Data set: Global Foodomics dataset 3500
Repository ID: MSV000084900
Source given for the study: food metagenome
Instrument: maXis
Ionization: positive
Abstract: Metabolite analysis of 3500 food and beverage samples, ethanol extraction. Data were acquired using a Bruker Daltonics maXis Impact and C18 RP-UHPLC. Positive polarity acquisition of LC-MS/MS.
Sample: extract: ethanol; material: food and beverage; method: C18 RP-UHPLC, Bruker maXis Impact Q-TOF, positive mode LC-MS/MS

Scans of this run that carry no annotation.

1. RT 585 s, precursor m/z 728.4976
m/z	306.2796	313.2760	337.1003	603.5430	605.5451	728.4976
relative abundance	0.04	0.03	0.02	0.03	0.07	1.00

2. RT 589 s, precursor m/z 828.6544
m/z	184.0736	185.0712	186.0779	645.5811	685.6115	686.6271	828.6477
relative abundance	1.00	0.05	0.02	0.07	0.05	0.02	0.13

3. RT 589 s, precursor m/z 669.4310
m/z	283.2701	573.4850	575.5018	646.4333	667.4042	669.4296
relative abundance	0.04	0.07	0.10	0.05	0.15	1.00

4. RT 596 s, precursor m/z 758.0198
m/z	184.0349	184.0735	185.0742	457.2349	631.5699	755.4565	756.5056	758.0187
relative abundance	0.02	1.00	0.05	0.05	0.04	0.05	0.05	0.65

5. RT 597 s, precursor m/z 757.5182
m/z	184.0737	185.0749	457.2347	755.4550	757.5169
relative abundance	1.00	0.04	0.03	0.05	0.66

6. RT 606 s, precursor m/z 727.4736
m/z	603.5301	605.5548	704.9621	725.4343	727.4719
relative abundance	0.05	0.10	0.05	0.06	1.00

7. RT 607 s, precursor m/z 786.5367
m/z	124.9997	184.0741	185.0766	784.5818	786.5388
relative abundance	0.02	1.00	0.05	0.07	0.59

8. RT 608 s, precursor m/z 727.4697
m/z	87.0451	599.5013	605.5533	606.5624	704.4707	704.9626	725.4314	727.4721
relative abundance	0.06	0.04	0.10	0.03	0.07	0.07	0.04	1.00

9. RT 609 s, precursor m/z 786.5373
m/z	125.0003	184.0733	185.0771	784.5819	786.5404
relative abundance	0.02	1.00	0.05	0.05	0.68

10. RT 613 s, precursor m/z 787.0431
m/z	184.0737	185.0779	784.5904	785.5251	787.0420
relative abundance	1.00	0.04	0.06	0.06	0.15

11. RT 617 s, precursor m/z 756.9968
m/z	86.0979	148.9944	184.0732	190.9010	200.1219	575.5010	591.3552	631.5642	649.4204	733.4879	734.4915	753.5464	755.4522	756.9935
relative abundance	0.03	0.06	0.89	0.03	0.03	0.03	0.03	0.05	0.03	0.04	0.04	0.04	0.13	1.00

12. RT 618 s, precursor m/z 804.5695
m/z	115.0767	117.0906	157.1219	175.1335	184.0736	185.0782	186.1247	313.1997	387.2359	389.2515	447.2892	505.3363	563.3806	621.4105	622.4284	679.4667	738.4977	802.6347
relative abundance	0.06	0.07	0.06	0.07	1.00	0.07	0.07	0.06	0.04	0.13	0.14	0.08	0.12	0.08	0.05	0.09	0.05	0.09

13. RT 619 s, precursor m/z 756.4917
m/z	148.9959	184.0742	185.0784	337.1083	475.2843	628.5355	631.5758	632.5639	733.4904	733.9916	753.5325	756.4930
relative abundance	0.04	0.59	0.02	0.03	0.02	0.02	0.03	0.02	0.05	0.02	0.03	1.00

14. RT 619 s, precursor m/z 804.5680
m/z	117.0920	157.1050	175.1326	184.0743	185.0778	215.1388	233.1739	313.1939	331.2084	389.2497	447.2916	505.3356	563.3788	621.4230	677.4484	679.4616	737.5125	796.5440
relative abundance	0.18	0.10	0.19	1.00	0.09	0.06	0.14	0.09	0.06	0.10	0.13	0.15	0.10	0.11	0.06	0.11	0.13	0.07

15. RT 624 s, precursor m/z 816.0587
m/z	95.0843	184.0749	185.0754	263.2386	306.2810	337.2730	380.3946	411.3750	631.5563	633.5746	673.6123	674.6155	675.6232	687.6229	814.5515	816.0613
relative abundance	0.02	0.24	0.02	0.03	0.03	0.03	0.02	0.03	0.02	0.02	1.00	0.44	0.11	0.02	0.12	0.71

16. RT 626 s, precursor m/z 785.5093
m/z	87.0446	184.0736	185.0750	417.2426	785.5126
relative abundance	0.03	1.00	0.06	0.02	0.76

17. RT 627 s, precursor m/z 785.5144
m/z	184.0726	185.0768	417.2479	591.3694	707.4515	762.5063	763.0135	763.5148	785.5127
relative abundance	0.87	0.03	0.02	0.02	0.02	0.04	0.02	0.03	1.00

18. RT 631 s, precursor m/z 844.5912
m/z	184.0714	389.2562	621.4094	659.5972	660.6012	679.4645	844.5801
relative abundance	0.04	0.02	0.03	0.11	0.07	0.03	1.00

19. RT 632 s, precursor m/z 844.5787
m/z	184.0742	215.1480	331.2029	447.2940	477.3384	505.3366	563.3724	659.5981	660.5983	737.5001	844.5819
relative abundance	0.02	0.02	0.02	0.01	0.01	0.01	0.02	0.08	0.03	0.02	1.00

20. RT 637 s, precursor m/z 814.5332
m/z	184.0723	306.2829	337.2753	475.2752	533.3163	591.3652	649.4076	673.6143	674.6182	675.6152	687.6274	791.5300	792.0215	814.5318
relative abundance	0.05	0.02	0.02	0.02	0.02	0.02	0.02	0.33	0.20	0.07	0.03	0.03	0.02	1.00

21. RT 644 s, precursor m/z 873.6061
m/z	282.2774	308.2967	505.3389	873.6024
relative abundance	0.03	0.02	0.03	1.00

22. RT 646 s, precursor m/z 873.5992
m/z	308.3002	445.2762	447.2921	873.6039
relative abundance	0.03	0.02	0.02	1.00

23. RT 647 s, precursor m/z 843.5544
m/z	200.1214	282.2753	417.2431	475.2792	533.3271	591.3696	649.4131	659.6113	765.4996	820.5538	843.5547
relative abundance	0.05	0.02	0.03	0.02	0.02	0.04	0.02	0.02	0.03	0.02	1.00

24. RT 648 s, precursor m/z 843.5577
m/z	87.0441	117.0916	184.0754	200.1231	282.2766	417.2437	475.2849	533.3254	591.3752	649.4103	659.5905	707.4592	765.4977	820.5588	821.0534	823.5416	841.5873	843.5543
relative abundance	0.02	0.02	0.02	0.03	0.03	0.05	0.03	0.03	0.03	0.04	0.02	0.02	0.03	0.02	0.02	0.03	0.03	1.00

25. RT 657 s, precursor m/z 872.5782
m/z	87.0443	157.1209	200.1229	308.2958	417.2500	475.2860	476.2991	533.3376	591.3737	649.4118	707.4432	765.5037	872.5760
relative abundance	0.03	0.02	0.02	0.02	0.02	0.02	0.02	0.04	0.04	0.04	0.03	0.03	1.00

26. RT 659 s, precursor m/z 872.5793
m/z	200.1243	229.1424	282.2826	417.2441	418.2556	533.3288	591.3686	649.4153	765.5032	870.0938	872.5775
relative abundance	0.03	0.02	0.02	0.02	0.02	0.03	0.02	0.02	0.02	0.02	1.00

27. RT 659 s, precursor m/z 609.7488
m/z	174.0642	282.3140	310.3071	563.5480	609.7465
relative abundance	0.04	0.06	0.04	0.04	1.00

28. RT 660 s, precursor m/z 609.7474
m/z	282.2856	389.2451	609.7477
relative abundance	0.04	0.03	1.00

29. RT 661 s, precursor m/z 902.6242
m/z	175.1328	215.1487	447.2951	563.3769	621.4157	679.4674	737.5043	900.1480	902.6207
relative abundance	0.03	0.02	0.02	0.03	0.02	0.03	0.03	0.02	1.00

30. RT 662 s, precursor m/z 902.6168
m/z	273.1871	563.3721	621.4172	679.4582	737.5031	902.6206
relative abundance	0.03	0.03	0.04	0.03	0.03	1.00

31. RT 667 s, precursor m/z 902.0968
m/z	87.0446	200.1240	258.1629	475.2898	533.3315	591.3665	649.4175	765.4874	766.4945	878.5895	899.1429	900.1208	902.0972
relative abundance	0.02	0.02	0.02	0.02	0.02	0.02	0.02	0.03	0.03	0.02	0.02	0.02	1.00

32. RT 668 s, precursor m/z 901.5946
m/z	87.0466	200.1221	206.1400	475.2846	533.3260	591.3788	649.4225	707.4548	765.4987	823.5279	879.1079	879.5909	882.5908	899.1058	899.6415	901.5984
relative abundance	0.03	0.02	0.02	0.02	0.03	0.02	0.03	0.03	0.02	0.02	0.02	0.02	0.02	0.02	0.02	1.00

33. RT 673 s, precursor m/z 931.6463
m/z	157.1083	302.2099	621.4196	853.5855	931.6406
relative abundance	0.03	0.02	0.03	0.03	1.00

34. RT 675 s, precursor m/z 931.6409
m/z	117.0931	447.3123	475.2735	505.3361	737.5178	929.1621	931.6396
relative abundance	0.02	0.02	0.03	0.04	0.03	0.02	1.00

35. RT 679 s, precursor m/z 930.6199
m/z	117.0927	417.2513	475.2852	533.3263	591.3694	649.4182	707.4554	765.5089	823.5313	930.6154
relative abundance	0.02	0.03	0.04	0.02	0.02	0.05	0.03	0.02	0.02	1.00

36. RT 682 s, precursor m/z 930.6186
m/z	475.2955	591.3724	649.4191	765.4874	844.5647	928.1494	930.6179
relative abundance	0.05	0.03	0.04	0.03	0.03	0.03	1.00

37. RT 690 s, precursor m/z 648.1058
m/z	87.0446	313.2011	337.1030	371.2399	389.2488	429.2762	648.1049
relative abundance	0.01	0.01	0.02	0.01	0.02	0.01	1.00

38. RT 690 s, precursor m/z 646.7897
m/z	186.1241	351.2282	438.7948	447.2895	505.3241	563.3743	621.4239	632.4157
relative abundance	0.64	0.60	0.55	0.86	0.55	0.63	0.77	1.00

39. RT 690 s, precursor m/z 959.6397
m/z	475.2917	533.3291	765.4995	881.5747	957.1551	957.6686	959.6367
relative abundance	0.02	0.03	0.02	0.02	0.02	0.03	1.00

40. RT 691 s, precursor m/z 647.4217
m/z	115.9624	389.2494	438.2899	447.2946	632.0839	647.4225
relative abundance	0.06	0.08	0.12	0.09	0.08	1.00

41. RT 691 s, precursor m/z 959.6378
m/z	157.1221	233.1680	475.2829	533.3412	563.3830	591.3796	649.4202	707.4539	765.5060	957.1578	957.6581	959.6380
relative abundance	0.03	0.03	0.02	0.03	0.02	0.03	0.03	0.03	0.03	0.03	0.04	1.00

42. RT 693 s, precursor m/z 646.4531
m/z	409.2698	632.0806	632.4188
relative abundance	0.45	1.00	0.59

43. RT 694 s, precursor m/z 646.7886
m/z	632.0841
relative abundance	1.00

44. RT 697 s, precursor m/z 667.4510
m/z	666.7776	667.1099	667.3360	667.4061	667.4496	667.7865
relative abundance	0.36	0.49	0.07	0.79	1.00	0.81

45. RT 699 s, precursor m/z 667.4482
m/z	666.7712	667.1020	667.4063	667.4512	667.7863
relative abundance	0.35	0.26	0.58	0.97	1.00

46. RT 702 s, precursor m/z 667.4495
m/z	475.2896	651.4337	652.1011	665.5563	667.4491
relative abundance	0.02	0.02	0.02	0.02	1.00

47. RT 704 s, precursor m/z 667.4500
m/z	117.0907	157.1021	389.2534	438.2834	447.2933	467.3129	475.2882	496.3339	533.3425	563.3719	651.4354	651.7682	652.1033	652.4432	665.5252	667.4525
relative abundance	0.01	0.01	0.02	0.01	0.02	0.01	0.01	0.01	0.01	0.01	0.02	0.01	0.02	0.01	0.01	1.00

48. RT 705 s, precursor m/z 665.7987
m/z	409.2616	417.2469	438.2936	496.3266	496.8306	563.3683	651.4304	651.7722	652.1165	663.4738
relative abundance	0.46	0.36	0.39	0.44	0.42	0.43	0.68	1.00	0.37	0.36

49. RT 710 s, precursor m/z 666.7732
m/z	383.1398	439.2040	440.2080	495.2673	496.2696	551.3314	552.2858	552.3322	553.3364	563.3709	607.3930	608.3984	609.3917	663.4554	664.4578	666.7718
relative abundance	0.11	0.33	0.13	1.00	0.45	0.74	0.08	0.47	0.12	0.09	0.53	0.34	0.10	0.14	0.16	0.71

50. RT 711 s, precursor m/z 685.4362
m/z	685.2581	685.4367
relative abundance	0.01	1.00

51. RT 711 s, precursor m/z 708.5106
m/z	439.2095	495.2665	496.2653	551.3298	552.3301	553.3435	607.3939	608.3977	609.4003	663.4532	664.4578	665.4682	705.4570	706.4789
relative abundance	0.04	0.74	0.18	1.00	0.30	0.05	1.00	0.38	0.07	0.78	0.34	0.07	0.09	0.04

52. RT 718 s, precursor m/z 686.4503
m/z	409.2686	560.5171	671.1187	686.4498
relative abundance	0.02	0.04	0.04	1.00

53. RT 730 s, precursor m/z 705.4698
m/z	686.8020	687.1448	690.1332	690.4634	705.4664
relative abundance	0.10	0.10	0.08	0.10	1.00

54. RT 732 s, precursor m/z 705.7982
m/z	686.7975	690.1346	690.4710	690.8033	705.7995
relative abundance	0.07	0.05	0.10	0.04	1.00

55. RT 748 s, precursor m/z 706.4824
m/z	389.2505	409.2720	447.2937	706.4840
relative abundance	0.02	0.02	0.03	1.00

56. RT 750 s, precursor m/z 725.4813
m/z	685.4424	686.4365	706.1546	709.4727	710.4871	725.4849
relative abundance	0.34	0.16	0.11	0.07	0.07	1.00

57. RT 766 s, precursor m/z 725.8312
m/z	438.2866	685.4319	686.4439	722.4609	725.8293
relative abundance	0.03	0.08	0.04	0.03	1.00

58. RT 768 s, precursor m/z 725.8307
m/z	438.2935	438.7961	496.3324	685.4399	686.4481	725.8324
relative abundance	0.03	0.03	0.03	0.09	0.06	1.00
